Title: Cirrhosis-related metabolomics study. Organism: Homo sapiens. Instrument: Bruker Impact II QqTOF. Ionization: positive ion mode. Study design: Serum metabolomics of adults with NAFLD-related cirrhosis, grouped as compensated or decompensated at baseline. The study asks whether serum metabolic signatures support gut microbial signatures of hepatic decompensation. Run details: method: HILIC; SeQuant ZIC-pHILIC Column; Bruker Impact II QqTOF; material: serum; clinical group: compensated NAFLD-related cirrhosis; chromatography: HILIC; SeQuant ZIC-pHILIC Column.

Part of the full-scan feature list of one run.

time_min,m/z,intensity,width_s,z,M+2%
1.92,376.267,6.8e3,18,-,-
1.92,623.459,5.5e3,12,-,-
1.92,696.506,5.4e3,12,2,-
1.92,299.266,4.7e3,21,-,-
1.92,769.551,4.2e3,36,-,-
1.92,449.334,4.1e3,18,-,-
1.92,113.064,3.8e3,27,-,-
1.97,646.465,2.8e4,21,2,-
1.97,675.486,2.6e4,18,2,-
1.97,690.493,2.5e4,18,2,-
1.97,704.507,2.4e4,18,2,-
1.97,748.535,2.4e4,18,2,-
1.97,697.499,2.3e4,18,2,-
1.97,668.479,2.2e4,18,2,-
1.97,617.443,2.1e4,21,2,-
1.97,719.512,2.0e4,18,2,-
1.97,726.520,1.9e4,18,2,-
1.97,661.472,1.9e4,24,2,-
1.97,588.426,1.9e4,18,2,-
1.97,741.526,1.8e4,18,2,-
1.97,639.459,1.7e4,15,2,-
1.97,712.506,1.7e4,18,2,-
1.97,770.548,1.6e4,15,2,-
1.97,777.555,1.6e4,18,2,-
1.97,755.540,1.5e4,18,2,-
1.97,733.526,1.4e4,21,2,-
1.97,806.580,1.4e4,15,-,-
1.97,338.349,1.4e4,21,1,-
1.97,610.439,1.3e4,21,2,-
1.97,836.592,1.3e4,24,2,-
1.97,654.468,1.3e4,15,2,-
1.97,566.411,1.3e4,18,2,-
1.97,785.554,1.2e4,18,2,-
1.97,559.403,1.2e4,15,2,-
1.97,821.580,1.2e4,21,2,-
1.97,850.605,1.1e4,18,2,-
1.97,799.567,1.1e4,18,2,-
1.97,735.020,1.0e4,18,2,-
1.97,793.061,9.5e3,18,-,-
1.97,537.390,9.2e3,18,-,-
1.97,515.376,8.8e3,18,2,-
1.97,675.684,8.7e3,15,-,-
1.97,880.620,8.7e3,21,-,-
1.97,894.633,8.0e3,24,1,42
1.97,784.559,7.9e3,24,2,-
1.97,843.594,7.8e3,21,2,-
1.97,828.588,7.6e3,18,2,-
1.97,493.362,7.6e3,21,2,-
1.97,552.398,7.4e3,18,2,-
1.97,486.361,7.3e3,21,-,-
1.97,763.048,7.3e3,18,-,-
1.97,807.078,6.5e3,12,-,-
1.97,581.918,5.9e3,18,-,-
1.97,864.625,5.9e3,24,-,-
1.97,835.595,5.6e3,30,-,-
1.97,938.666,5.5e3,27,-,-
1.97,924.651,5.3e3,12,-,-
1.97,791.566,5.2e3,39,2,-
1.97,625.946,5.2e3,21,2,-
1.97,952.681,4.8e3,21,-,-
1.97,982.692,4.3e3,15,-,-
1.97,857.608,4.2e3,27,2,-
1.97,464.341,4.1e3,18,-,-
1.97,747.535,4.0e3,42,-,-
1.97,813.581,3.9e3,36,2,-
1.97,587.759,3.8e3,12,3,-
1.97,901.636,3.6e3,18,-,-
1.97,549.397,2.8e3,12,-,-
1.97,534.387,2.6e3,18,-,-
2.02,763.540,1.6e4,21,2,-
2.02,706.500,1.2e4,18,1,-
2.02,814.573,1.0e4,18,2,-
2.02,728.014,8.5e3,18,2,-
2.02,706.000,8.0e3,18,-,-
2.02,808.068,7.5e3,18,2,-
2.02,866.609,7.3e3,24,-,-
2.02,865.609,7.3e3,21,-,-
2.02,858.599,6.7e3,15,2,-
2.02,567.404,6.1e3,18,2,-
2.02,501.361,5.9e3,18,-,-
2.02,872.616,5.8e3,18,2,-
2.02,647.959,5.4e3,18,-,-
2.02,612.435,5.1e3,21,3,-
2.02,887.622,5.1e3,15,2,-
2.02,879.623,4.8e3,33,2,-
2.02,699.494,4.3e3,18,3,-
2.02,923.650,4.2e3,18,-,-
2.02,902.630,4.2e3,15,1,-
2.02,794.055,4.2e3,18,-,-
2.02,574.910,4.1e3,24,-,-
2.02,596.926,4.1e3,18,-,-
2.02,568.409,4.0e3,24,3,-
2.02,352.329,3.9e3,12,-,-
2.02,881.115,3.9e3,12,-,-
2.02,910.133,3.8e3,12,2,-
2.02,618.935,3.8e3,18,-,-
2.02,916.642,3.7e3,12,-,-
2.02,968.677,3.7e3,12,-,-
2.02,583.417,3.7e3,15,-,-
2.02,597.762,3.6e3,15,3,-
